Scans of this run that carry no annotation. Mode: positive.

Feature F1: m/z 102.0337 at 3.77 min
88.0856 = 0.087
88.0251 = 1.000
84.9585 = 0.441
79.0186 = 0.801

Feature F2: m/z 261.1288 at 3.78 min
261.1319 = 1.000
257.0530 = 0.156
249.0610 = 0.240
237.0142 = 0.229
222.0133 = 0.153
220.0244 = 0.126
217.0058 = 0.156
214.0200 = 0.122
204.9958 = 0.195
200.1289 = 0.156
200.1092 = 0.183
198.9521 = 0.156
196.9493 = 0.126
190.0877 = 0.210
188.9846 = 0.233
179.9981 = 0.137
178.9992 = 0.195
162.0027 = 0.195

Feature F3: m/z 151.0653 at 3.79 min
149.1088 = 0.110
149.0675 = 0.959
146.0294 = 0.343
141.0512 = 0.890
139.9789 = 0.548
138.1151 = 0.493
137.0587 = 0.699
133.9505 = 1.000
128.0490 = 0.822
125.9888 = 0.589
117.9707 = 0.836
110.0096 = 0.534
109.0629 = 0.685
108.0830 = 0.849
97.9912 = 0.548
90.9468 = 0.644
86.0174 = 0.863

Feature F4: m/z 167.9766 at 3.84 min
167.9762 = 0.671
162.0058 = 0.174
151.0967 = 0.226
149.9892 = 0.277
149.9673 = 0.297
149.0581 = 0.194
144.9769 = 0.239
144.9578 = 0.252
143.9923 = 0.297
138.9859 = 0.368
126.9528 = 0.213
125.9852 = 0.361
116.9668 = 0.206
103.0179 = 0.084
102.9681 = 0.529
84.9608 = 1.000

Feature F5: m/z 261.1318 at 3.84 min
261.1311 = 1.000
256.9582 = 0.220
238.9472 = 0.576
233.0799 = 0.280
230.0394 = 0.517
222.0377 = 0.322
221.0450 = 0.458
220.0248 = 0.390
219.9983 = 0.271
216.9743 = 0.313
203.0285 = 0.746
202.1117 = 0.381
197.0086 = 0.331
167.9944 = 0.559
159.8996 = 0.568
151.0137 = 0.305
139.1079 = 0.466
89.0589 = 0.432

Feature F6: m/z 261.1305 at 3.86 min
261.1311 = 1.000
255.9837 = 0.303
244.2157 = 0.224
226.0430 = 0.279
220.0806 = 0.254
207.1368 = 0.259
203.0255 = 0.453
196.9247 = 0.229
191.9126 = 0.249
191.0048 = 0.274
186.1098 = 0.254
180.0145 = 0.234
178.9703 = 0.249
167.9324 = 0.403
162.0082 = 0.239
149.0434 = 0.279
143.9946 = 0.229
101.9470 = 0.303

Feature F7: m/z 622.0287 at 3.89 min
622.0330 = 1.000
596.0348 = 0.329
577.8569 = 0.371
575.9516 = 0.383
568.5322 = 0.311
559.0671 = 0.305
543.6708 = 0.401
540.9947 = 0.305
464.1652 = 0.299
446.3618 = 0.311
427.2118 = 0.317
420.8782 = 0.353
400.8188 = 0.341
387.9830 = 0.419
371.9701 = 0.359
323.1195 = 0.389
276.1613 = 0.371
253.8439 = 0.389

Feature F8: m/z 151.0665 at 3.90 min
151.0646 = 0.813
149.0650 = 0.898
147.9336 = 0.508
146.0270 = 0.407
139.9789 = 0.627
139.9083 = 0.169
131.9743 = 0.712
127.0107 = 1.000
124.1057 = 0.644
118.0247 = 0.831
115.9581 = 0.796
113.9628 = 0.576

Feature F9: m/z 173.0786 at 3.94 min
173.0776 = 1.000
163.0523 = 0.411
156.1008 = 0.253
155.9989 = 0.268
150.0135 = 0.484
149.9378 = 0.226
144.9766 = 0.268
140.9568 = 0.326
139.9860 = 0.221
132.0037 = 0.553
131.9287 = 0.189
131.0009 = 0.205
125.9866 = 0.205
122.0193 = 0.189
120.9543 = 0.268
114.9711 = 0.326
114.0870 = 0.284
86.0599 = 0.300

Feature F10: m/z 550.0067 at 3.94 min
544.0048 = 0.767
536.9837 = 0.733
531.5151 = 0.800
526.9942 = 1.000
519.5059 = 0.589
502.9323 = 0.544
452.5453 = 0.800
324.9986 = 0.533
292.0747 = 0.533
271.0279 = 0.578
229.9243 = 0.544
227.9269 = 0.789
222.9299 = 0.722
222.0047 = 0.522
212.9483 = 0.567
177.1158 = 0.556
133.9695 = 0.600
133.0844 = 0.689

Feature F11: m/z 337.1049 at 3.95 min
337.1072 = 1.000
329.8300 = 0.310
319.2891 = 0.317
307.1398 = 0.333
301.1000 = 0.413
298.1198 = 0.421
297.9825 = 0.428
291.8980 = 0.365
254.1100 = 0.381
235.0230 = 0.333
225.7738 = 0.421
214.9724 = 0.302
209.1444 = 0.286
176.0985 = 0.508
156.0659 = 0.341
151.0964 = 0.437
144.9862 = 0.437
136.9260 = 0.389

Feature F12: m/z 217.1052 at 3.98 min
217.1049 = 1.000
202.9406 = 0.178
201.1106 = 0.238
195.0487 = 0.201
180.0092 = 0.182
178.9491 = 0.190
177.1345 = 0.190
176.0091 = 0.238
158.1095 = 0.409
157.8546 = 0.178
151.9777 = 0.212
148.9755 = 0.175
143.9970 = 0.208
135.9624 = 0.193
130.9624 = 0.164
109.0962 = 0.171
97.0626 = 0.171
85.0632 = 0.178

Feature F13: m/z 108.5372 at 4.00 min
106.0365 = 0.379
101.1198 = 0.276
98.0191 = 0.448
97.0270 = 0.457
87.1110 = 0.129
87.0590 = 0.138
87.0040 = 1.000

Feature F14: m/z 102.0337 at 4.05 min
100.0331 = 0.115
97.0286 = 0.459
91.1100 = 0.050
91.0267 = 0.113
88.0238 = 1.000
86.0620 = 0.091
83.0419 = 0.087
79.0177 = 0.352

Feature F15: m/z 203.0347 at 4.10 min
187.0964 = 0.440
185.0163 = 0.256
181.0088 = 0.456
180.0206 = 0.512
176.9764 = 0.528
162.0095 = 1.000
159.7970 = 0.480
145.1210 = 0.360
143.9983 = 0.752
139.9796 = 0.272
136.9290 = 0.400
131.0971 = 0.712
130.0883 = 0.352
119.9576 = 0.352
101.9454 = 0.296
91.0212 = 0.248
90.9776 = 0.384
87.0443 = 0.352

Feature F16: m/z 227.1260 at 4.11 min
227.1254 = 1.000
223.0291 = 0.111
214.0068 = 0.093
210.1502 = 0.101
202.9754 = 0.103
194.0373 = 0.093
189.9136 = 0.088
187.9814 = 0.125
187.0285 = 0.101
162.0797 = 0.135
162.0190 = 0.125
160.9881 = 0.111
158.9713 = 0.135
157.9926 = 0.113
153.1103 = 0.081
144.0023 = 0.074
114.0961 = 0.135
97.9661 = 0.084

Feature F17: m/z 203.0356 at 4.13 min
191.0990 = 0.523
183.9039 = 0.367
181.8150 = 0.257
181.0081 = 0.587
180.0150 = 0.449
167.1456 = 0.651
163.0010 = 0.734
162.0076 = 0.752
144.9870 = 0.321
144.1025 = 0.367
143.9991 = 1.000
132.9796 = 0.523
130.0861 = 0.615
116.9758 = 0.523
87.0425 = 0.477
84.9591 = 0.321
83.9742 = 0.449
81.0700 = 0.422

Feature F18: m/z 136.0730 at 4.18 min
136.0742 = 1.000
125.0360 = 0.117
118.0749 = 0.119

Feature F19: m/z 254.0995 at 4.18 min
254.1005 = 1.000
239.1545 = 0.262
238.0849 = 0.275
213.0566 = 0.406
212.0044 = 0.294
197.1402 = 0.387
195.8693 = 0.262
193.9984 = 0.562
186.1077 = 0.319
173.0966 = 0.300
172.0986 = 0.825
164.1541 = 0.256
157.0268 = 0.344
147.0843 = 0.325
127.9586 = 0.275
99.9875 = 0.312
84.9608 = 0.281
75.0219 = 0.288

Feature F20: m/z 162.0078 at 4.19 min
149.0681 = 0.360
146.0541 = 0.291
145.1065 = 0.233
143.9940 = 0.523
141.9600 = 0.203
139.9824 = 1.000
131.0515 = 0.297
127.0987 = 0.331
127.0023 = 0.331
126.0206 = 0.198
118.9688 = 0.233
117.9777 = 0.244
117.9345 = 0.285
117.0509 = 0.198
107.0689 = 0.233
105.0296 = 0.174
101.9513 = 0.419
84.9608 = 0.378

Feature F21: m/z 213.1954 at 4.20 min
213.1959 = 0.542
197.0313 = 0.300
194.0039 = 0.333
193.0801 = 0.467
189.9983 = 0.308
185.9857 = 0.492
185.0217 = 0.475
180.9980 = 0.608
179.1518 = 0.283
179.0427 = 0.542
172.9527 = 0.283
166.0573 = 0.533
155.1118 = 0.275
149.0220 = 0.433
145.0155 = 0.458
133.0850 = 0.450
130.0882 = 0.333
125.9855 = 1.000

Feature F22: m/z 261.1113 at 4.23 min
261.1140 = 1.000
247.2088 = 0.122
240.0158 = 0.159
237.9473 = 0.118
237.0465 = 0.156
226.0501 = 0.209
222.0416 = 0.140
221.0502 = 0.134
200.1332 = 0.134
182.0109 = 0.137
178.1158 = 0.184
157.9928 = 0.150
146.0495 = 0.162
144.9919 = 0.118
143.9953 = 0.168
127.0093 = 0.118
124.0888 = 0.178
98.9902 = 0.153

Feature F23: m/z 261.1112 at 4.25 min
261.1141 = 1.000
256.9366 = 0.362
250.0236 = 0.415
243.1552 = 0.276
238.0299 = 0.270
237.9716 = 0.296
221.9732 = 0.316
221.0352 = 0.296
218.9709 = 0.257
217.0891 = 0.316
216.1878 = 0.290
215.9832 = 0.480
203.0330 = 0.355
200.1217 = 0.243
199.9333 = 0.243
179.0029 = 0.388
133.0713 = 0.355
126.0676 = 0.329

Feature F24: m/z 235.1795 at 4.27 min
229.9887 = 0.141
229.0279 = 0.344
219.1737 = 1.000
218.0862 = 0.151
216.9544 = 0.414
216.0329 = 0.576
196.0754 = 0.535
193.0028 = 0.465
192.9448 = 0.455
179.0588 = 0.455
177.0373 = 0.394
175.0378 = 0.354
164.9729 = 0.576
159.0088 = 0.545
141.0566 = 0.485
136.0719 = 0.687
111.1140 = 0.354
98.9960 = 0.657

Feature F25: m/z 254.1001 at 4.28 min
254.0964 = 1.000
239.1505 = 0.191
230.9845 = 0.204
230.9603 = 0.178
230.0698 = 0.178
226.9802 = 0.222
215.0606 = 0.183
214.1112 = 0.226
213.0071 = 0.183
208.0712 = 0.100
198.0399 = 0.196
196.0194 = 0.126
194.0758 = 0.174
172.0955 = 0.848
163.0757 = 0.191
127.9833 = 0.174
99.9894 = 0.187
87.0424 = 0.222

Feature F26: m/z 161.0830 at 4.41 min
158.0124 = 0.404
154.0834 = 0.471
152.0884 = 0.625
151.9585 = 0.240
151.1165 = 0.048
143.9947 = 0.471
141.9565 = 0.471
139.9888 = 1.000
138.0735 = 0.577
121.9738 = 0.510
120.9788 = 0.394
117.0465 = 0.673
116.0099 = 0.683
101.9754 = 0.269
100.0451 = 0.500
97.9896 = 0.365
97.9598 = 0.365

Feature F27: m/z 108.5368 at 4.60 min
106.0322 = 0.427
98.0130 = 0.164
97.9854 = 0.427
96.0097 = 1.000
88.0243 = 0.646
87.0074 = 0.636

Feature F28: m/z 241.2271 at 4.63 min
241.2267 = 1.000
239.0549 = 0.241
236.9110 = 0.427
226.9560 = 0.517
220.0249 = 0.352
217.0476 = 0.359
208.0108 = 0.379
202.0270 = 0.448
197.0114 = 0.352
191.0271 = 0.400
177.0183 = 0.386
172.1037 = 0.407
164.0061 = 0.379
163.0501 = 0.248
160.9876 = 0.255
158.9508 = 0.241
129.0537 = 0.345
112.0883 = 0.310

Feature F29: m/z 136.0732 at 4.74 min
136.0720 = 1.000
133.0549 = 0.202
126.0404 = 0.227
104.1023 = 0.094

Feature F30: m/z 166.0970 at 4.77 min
166.0960 = 0.974
162.0057 = 0.196
149.9697 = 0.232
149.0896 = 0.335
148.9731 = 0.119
143.9980 = 1.000
141.9786 = 0.227
137.0077 = 0.263
134.0474 = 0.299
126.9706 = 0.278
125.9833 = 0.278
124.0883 = 0.428
120.0770 = 0.237
116.9667 = 0.217
112.9655 = 0.206
107.0089 = 0.268
84.9331 = 0.268
80.9516 = 0.273

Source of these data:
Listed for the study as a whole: Homo sapiens, environmental samples
Acquired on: maXis
Study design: Skin swabs from Hadza people and from chimpanzees, plus environmental items such as repellents, were profiled by untargeted LC-MS/MS. The design compares skin of different body sites and species against control blanks.
Preparation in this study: Skin swabs extracted; C18 reversed-phase LC-MS/MS, positive mode, maXis qTOF.
This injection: material: hand wipe; method: C18 reversed-phase, positive mode, maXis
Study: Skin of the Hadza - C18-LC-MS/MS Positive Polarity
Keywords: food, honey, plants, environment
Accession: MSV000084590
